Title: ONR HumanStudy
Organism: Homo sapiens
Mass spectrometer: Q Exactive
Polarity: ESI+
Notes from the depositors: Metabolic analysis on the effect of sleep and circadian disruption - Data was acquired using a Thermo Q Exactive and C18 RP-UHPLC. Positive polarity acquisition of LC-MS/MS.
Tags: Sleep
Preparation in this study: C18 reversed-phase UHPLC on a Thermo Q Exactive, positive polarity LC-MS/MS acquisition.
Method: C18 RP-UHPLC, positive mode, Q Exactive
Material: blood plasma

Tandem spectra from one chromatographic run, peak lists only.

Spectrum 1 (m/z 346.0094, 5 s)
57.068 (5)
70.066 (22)
112.099 (100)
132.946 (7)
217.029 (6)
230.001 (9)
301.992 (10)
302.024 (45)

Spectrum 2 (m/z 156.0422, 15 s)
74.097 (18)
75.100 (1)
96.922 (1)
96.968 (2)
98.919 (1)
110.071 (4)
112.052 (2)
130.063 (12)
131.066 (1)
156.042 (100)

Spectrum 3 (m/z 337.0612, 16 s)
80.948 (43)
82.945 (32)
90.977 (11)
96.922 (66)
132.003 (17)
138.053 (7)
140.068 (14)
162.050 (9)
164.930 (7)
175.045 (8)
203.077 (15)
204.024 (30)
279.055 (15)
337.061 (100)

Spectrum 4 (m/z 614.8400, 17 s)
80.948 (33)
82.945 (10)
96.922 (48)
98.919 (21)
112.896 (100)
114.893 (43)
164.930 (12)
191.040 (23)
207.014 (18)
397.000 (12)
403.007 (64)
404.012 (8)
460.966 (27)
462.964 (10)

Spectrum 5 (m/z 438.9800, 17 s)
62.982 (4)
80.948 (13)
82.945 (3)
96.922 (3)
112.896 (5)
191.043 (2)
199.991 (5)
207.014 (4)
255.032 (2)
381.024 (16)
403.007 (100)
404.010 (12)

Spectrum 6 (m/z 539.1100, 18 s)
80.948 (4)
96.922 (7)
98.919 (3)
112.896 (19)
114.893 (9)
191.040 (6)
199.991 (5)
204.025 (4)
269.048 (17)
287.058 (7)
301.038 (4)
359.043 (100)
360.046 (17)
403.006 (4)

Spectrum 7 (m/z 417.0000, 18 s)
62.982 (3)
96.922 (3)
112.896 (3)
199.991 (29)
255.032 (9)
269.047 (5)
323.019 (8)
337.035 (6)
353.030 (2)
359.043 (9)
381.025 (100)
382.028 (12)

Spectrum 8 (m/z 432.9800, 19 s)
80.948 (5)
96.922 (2)
112.896 (2)
135.003 (5)
215.965 (2)
337.061 (18)
359.044 (6)
375.017 (2)
396.998 (100)
398.002 (12)
398.998 (6)

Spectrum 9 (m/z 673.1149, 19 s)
199.991 (7)
203.076 (4)
204.024 (10)
247.066 (3)
255.032 (2)
279.056 (4)
315.079 (69)
316.082 (9)
337.061 (100)
338.064 (14)
359.043 (3)
381.025 (37)
382.029 (5)
673.116 (6)

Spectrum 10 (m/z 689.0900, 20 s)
182.042 (3)
257.074 (3)
263.039 (3)
315.078 (88)
316.082 (11)
331.052 (6)
337.060 (10)
353.035 (100)
354.038 (15)
355.035 (7)
375.016 (2)
396.998 (29)
398.001 (4)
689.086 (3)

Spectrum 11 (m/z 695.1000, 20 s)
199.991 (7)
203.080 (5)
204.027 (9)
269.048 (21)
287.057 (10)
301.043 (5)
315.079 (60)
316.084 (7)
337.061 (57)
338.064 (7)
359.043 (100)
360.046 (12)
403.006 (23)
695.093 (9)

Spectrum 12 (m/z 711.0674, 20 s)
112.897 (8)
203.080 (9)
315.079 (100)
316.088 (9)
331.058 (10)
337.061 (43)
338.067 (5)
353.035 (59)
354.044 (4)
359.049 (12)
375.016 (74)
376.026 (10)
418.989 (13)
711.076 (4)

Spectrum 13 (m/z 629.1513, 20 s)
203.077 (3)
204.024 (7)
247.066 (2)
279.055 (3)
315.079 (14)
337.061 (100)
338.064 (12)

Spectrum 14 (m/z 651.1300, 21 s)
182.042 (2)
199.991 (2)
269.047 (7)
287.058 (3)
315.079 (100)
316.082 (12)
359.043 (54)
360.046 (6)

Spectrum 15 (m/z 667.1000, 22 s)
315.044 (2)
315.079 (56)
316.082 (7)
331.053 (17)
337.066 (2)
353.040 (3)
359.049 (3)
367.996 (2)
375.015 (100)
376.018 (12)
377.020 (3)

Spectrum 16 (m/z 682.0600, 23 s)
182.044 (3)
315.044 (5)
315.079 (100)
316.082 (13)
389.972 (7)
390.985 (10)

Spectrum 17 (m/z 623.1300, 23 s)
199.078 (3)
225.058 (13)
243.065 (15)
257.077 (7)
269.048 (8)
287.025 (3)
287.054 (38)
288.061 (2)
305.064 (15)
315.083 (6)
331.044 (100)
332.047 (10)
349.060 (5)

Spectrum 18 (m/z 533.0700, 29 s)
158.960 (5)
189.089 (4)
210.054 (6)
222.047 (11)
239.011 (9)
251.983 (6)
264.987 (53)
280.016 (4)
324.001 (100)
325.009 (11)
353.032 (10)
367.991 (33)
369.005 (12)
369.119 (15)

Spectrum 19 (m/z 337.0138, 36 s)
116.967 (20)
141.998 (45)
195.025 (25)
197.079 (53)
203.080 (16)
204.025 (35)
215.087 (97)
216.091 (17)
249.035 (21)
267.045 (100)
268.051 (17)
285.060 (16)
293.030 (19)
311.034 (47)

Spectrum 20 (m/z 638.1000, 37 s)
95.022 (4)
132.067 (24)
160.060 (100)
161.065 (6)
215.245 (4)
287.717 (4)
293.096 (49)
412.418 (4)

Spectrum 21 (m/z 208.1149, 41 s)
84.960 (21)
120.082 (7)
143.997 (8)
144.082 (5)
146.060 (17)
146.088 (6)
147.063 (22)
148.066 (40)
184.969 (26)
186.968 (8)
190.076 (100)
191.079 (15)
203.938 (11)
208.114 (37)

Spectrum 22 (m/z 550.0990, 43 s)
112.099 (6)
144.083 (3)
146.060 (16)
159.093 (3)
188.047 (4)
188.071 (100)
189.074 (15)
205.097 (36)
206.104 (4)
302.018 (8)
303.027 (3)
346.010 (7)
347.021 (3)

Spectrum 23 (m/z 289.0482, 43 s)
56.966 (5)
84.960 (5)
174.025 (5)
192.033 (10)
215.052 (7)
217.064 (15)
233.061 (2)
235.079 (6)
243.047 (5)
261.028 (5)
261.054 (100)
262.057 (15)
279.064 (38)
280.072 (5)

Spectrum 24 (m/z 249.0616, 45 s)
67.062 (1)
74.024 (2)
116.072 (6)
117.988 (3)
146.061 (3)
177.827 (2)
185.931 (7)
188.074 (9)
203.939 (16)
208.944 (19)
226.954 (28)
230.141 (2)
235.242 (2)
249.060 (100)

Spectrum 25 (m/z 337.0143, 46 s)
116.967 (30)
139.984 (12)
141.998 (58)
156.015 (12)
195.025 (13)
197.079 (67)
204.027 (12)
215.086 (100)
249.037 (16)
267.045 (94)
268.050 (13)
285.059 (16)
293.028 (28)
311.039 (59)

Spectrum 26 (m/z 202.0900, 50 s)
60.045 (37)
84.960 (8)
85.029 (4)
102.092 (4)
128.952 (4)
132.971 (5)
139.984 (5)
148.979 (4)
156.083 (16)
162.009 (4)
184.008 (4)
184.076 (100)
185.079 (16)
202.086 (61)

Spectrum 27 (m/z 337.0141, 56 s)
116.967 (12)
120.082 (24)
142.000 (37)
195.026 (12)
197.077 (42)
215.087 (76)
248.976 (14)
249.037 (12)
266.987 (9)
267.045 (100)
268.051 (12)
285.059 (10)
293.027 (13)
311.035 (47)

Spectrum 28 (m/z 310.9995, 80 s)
105.034 (12)
156.078 (13)
175.037 (16)
178.019 (16)
196.030 (11)
206.015 (17)
221.168 (45)
224.026 (100)
248.177 (27)
266.190 (36)
287.984 (85)
288.930 (11)
294.184 (12)
305.999 (37)

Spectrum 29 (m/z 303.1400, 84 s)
109.904 (4)
192.034 (5)
210.046 (17)
236.026 (8)
253.883 (15)
254.037 (21)
263.904 (69)
281.919 (19)
286.923 (5)
303.140 (100)

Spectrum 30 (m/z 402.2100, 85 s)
57.004 (4)
111.912 (4)
123.118 (28)
145.050 (15)
162.077 (5)
178.197 (4)
202.107 (100)
203.113 (6)
228.128 (5)
324.002 (4)
402.213 (35)

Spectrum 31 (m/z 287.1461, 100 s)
86.097 (5)
90.977 (14)
109.988 (3)
150.869 (3)
189.209 (3)
237.912 (12)
263.907 (4)
265.905 (3)
287.146 (100)

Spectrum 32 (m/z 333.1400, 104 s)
122.851 (6)
130.067 (28)
142.088 (9)
146.062 (27)
157.078 (37)
158.062 (11)
159.093 (9)
160.076 (39)
175.088 (9)
188.071 (100)
188.095 (7)
205.101 (9)
287.143 (34)
315.138 (11)

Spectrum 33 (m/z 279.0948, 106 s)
108.045 (15)
124.087 (25)
149.023 (49)
156.012 (26)
204.043 (52)
213.926 (19)
214.926 (19)
215.081 (51)
216.086 (7)
243.076 (100)
244.083 (16)
261.086 (39)
274.919 (7)
279.091 (71)

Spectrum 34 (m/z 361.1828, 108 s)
69.920 (5)
72.082 (6)
75.065 (4)
77.941 (4)
92.078 (4)
110.072 (5)
122.959 (5)
141.010 (4)
149.024 (7)
302.030 (5)
322.947 (5)
361.183 (100)

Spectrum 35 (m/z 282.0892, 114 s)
92.049 (11)
108.044 (31)
109.048 (9)
124.087 (65)
125.090 (18)
157.015 (6)
158.006 (43)
159.010 (8)
204.044 (7)
205.047 (12)
206.039 (100)
207.043 (23)
213.113 (7)
282.089 (37)

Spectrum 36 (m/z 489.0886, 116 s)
102.092 (6)
124.088 (6)
146.071 (4)
156.013 (4)
204.043 (15)
262.993 (4)
279.090 (30)
280.098 (6)
301.039 (5)
301.072 (100)
302.074 (17)
303.074 (2)

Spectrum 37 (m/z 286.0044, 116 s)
163.008 (5)
165.995 (5)
181.017 (40)
183.035 (6)
184.006 (3)
199.028 (100)
200.031 (9)
217.042 (12)
244.980 (10)
262.963 (3)
262.989 (83)
263.996 (8)
280.999 (60)
282.007 (9)

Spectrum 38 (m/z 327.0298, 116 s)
181.017 (37)
199.028 (98)
200.031 (8)
206.011 (7)
217.038 (12)
224.025 (6)
244.982 (14)
262.989 (100)
263.991 (11)
280.999 (85)
282.002 (8)
286.005 (21)
299.015 (6)
304.015 (16)

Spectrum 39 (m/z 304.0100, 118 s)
51.998 (5)
71.049 (7)
90.977 (6)
181.019 (36)
199.028 (92)
217.040 (9)
253.884 (9)
262.989 (100)
263.908 (72)
281.003 (47)
286.009 (11)

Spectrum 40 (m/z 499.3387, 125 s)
68.950 (3)
81.070 (4)
100.076 (29)
102.091 (65)
103.095 (4)
152.184 (4)
198.152 (100)
199.154 (8)
476.882 (4)
499.338 (32)

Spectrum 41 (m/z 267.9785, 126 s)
73.029 (4)
95.086 (3)
117.057 (24)
118.062 (3)
136.063 (2)
143.073 (20)
145.054 (3)
187.064 (3)
197.975 (3)
225.947 (5)
225.968 (100)
226.955 (4)
226.972 (13)
267.978 (27)

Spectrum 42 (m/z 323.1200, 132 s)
87.174 (2)
95.662 (2)
103.737 (1)
159.248 (2)
302.092 (2)
323.122 (100)

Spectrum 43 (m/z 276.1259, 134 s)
55.935 (8)
132.013 (5)
154.124 (5)
183.912 (14)
201.923 (13)
203.941 (7)
213.923 (100)
230.124 (6)
231.933 (21)
234.955 (6)
236.938 (15)
254.914 (9)
258.120 (5)
276.126 (23)

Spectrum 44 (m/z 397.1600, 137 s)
361.184 (4)
362.192 (1)
397.160 (100)

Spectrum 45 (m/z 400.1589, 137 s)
71.086 (4)
77.926 (3)
86.097 (3)
101.060 (3)
111.045 (5)
129.056 (6)
147.067 (5)
154.969 (3)
400.161 (100)

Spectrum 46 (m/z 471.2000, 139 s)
108.044 (2)
124.041 (1)
156.013 (1)
156.077 (4)
218.026 (1)
311.080 (3)
318.068 (1)
353.090 (2)
435.220 (4)
436.229 (1)
471.197 (100)

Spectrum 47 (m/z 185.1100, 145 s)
55.935 (23)
84.960 (100)
90.948 (11)
102.970 (24)
105.935 (13)
120.981 (10)
123.945 (23)
128.951 (17)
135.945 (9)
143.997 (17)
146.961 (14)
162.007 (21)
163.940 (28)
181.951 (21)

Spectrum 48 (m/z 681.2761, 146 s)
101.024 (8)
110.072 (19)
152.070 (82)
224.110 (28)
266.121 (18)
267.112 (40)
284.133 (18)
285.122 (100)
286.131 (26)
299.142 (8)
301.157 (8)
411.158 (15)
429.165 (85)
430.178 (22)

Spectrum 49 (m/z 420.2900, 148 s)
91.927 (4)
146.116 (4)
289.345 (4)
338.218 (29)
339.226 (6)
420.295 (100)

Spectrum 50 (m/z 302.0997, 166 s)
84.961 (8)
102.092 (13)
112.100 (13)
123.118 (9)
162.056 (8)
166.948 (9)
184.958 (9)
194.940 (44)
212.955 (25)
217.959 (12)
255.116 (50)
256.100 (100)
256.122 (8)
302.101 (58)

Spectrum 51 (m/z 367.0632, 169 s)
84.927 (4)
93.045 (4)
182.999 (18)
201.007 (44)
219.021 (7)
264.970 (13)
264.993 (8)
315.893 (6)
321.030 (100)
322.038 (7)
324.004 (8)
339.042 (63)
340.048 (6)
343.883 (6)

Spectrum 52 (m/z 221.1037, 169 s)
56.966 (3)
90.976 (35)
107.087 (4)
111.969 (4)
129.980 (3)
140.961 (4)
153.982 (4)
174.988 (20)
175.029 (4)
176.981 (66)
178.122 (4)
194.994 (15)
198.004 (17)
199.997 (100)

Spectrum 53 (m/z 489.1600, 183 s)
57.043 (3)
64.907 (3)
85.051 (3)
95.086 (4)
153.120 (4)
290.186 (3)
489.163 (100)

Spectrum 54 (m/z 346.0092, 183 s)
70.065 (4)
101.023 (9)
112.099 (21)
174.091 (3)
187.123 (4)
215.118 (100)
216.121 (4)
247.143 (3)
255.112 (11)
269.127 (7)
297.123 (7)
301.153 (5)
302.018 (9)
315.133 (12)

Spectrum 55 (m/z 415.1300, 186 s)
89.060 (3)
181.087 (5)
288.116 (4)
299.143 (16)
300.144 (7)
347.863 (18)
365.873 (6)
374.058 (4)
375.859 (21)
379.157 (5)
415.125 (100)

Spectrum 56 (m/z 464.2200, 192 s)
137.061 (11)
171.118 (3)
203.070 (63)
204.076 (10)
253.198 (13)
288.129 (6)
288.158 (100)
289.162 (24)
297.122 (55)
297.826 (2)
298.130 (13)
422.954 (3)
447.244 (9)
464.219 (41)

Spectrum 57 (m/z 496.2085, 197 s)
97.889 (6)
166.088 (12)
184.075 (10)
226.088 (8)
243.113 (80)
255.116 (35)
285.122 (68)
286.129 (12)
301.121 (16)
303.133 (100)
304.138 (15)
332.398 (7)
415.719 (7)
471.317 (8)

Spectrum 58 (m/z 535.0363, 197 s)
142.070 (4)
144.084 (15)
188.074 (100)
189.080 (11)
278.991 (4)
293.957 (16)
301.985 (26)
302.987 (89)
303.991 (17)
319.996 (8)
347.969 (16)
348.976 (41)
349.985 (12)
535.036 (16)

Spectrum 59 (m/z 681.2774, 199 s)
57.077 (4)
152.073 (6)
162.093 (6)
167.037 (5)
188.072 (5)
190.089 (7)
205.099 (19)
299.138 (100)
300.147 (24)
301.155 (7)
409.000 (5)
429.174 (31)
430.177 (10)
438.446 (5)

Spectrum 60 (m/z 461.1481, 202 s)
54.940 (2)
112.991 (2)
131.003 (12)
149.013 (4)
162.003 (3)
341.105 (32)
342.113 (3)
415.142 (100)
416.145 (22)
441.256 (3)
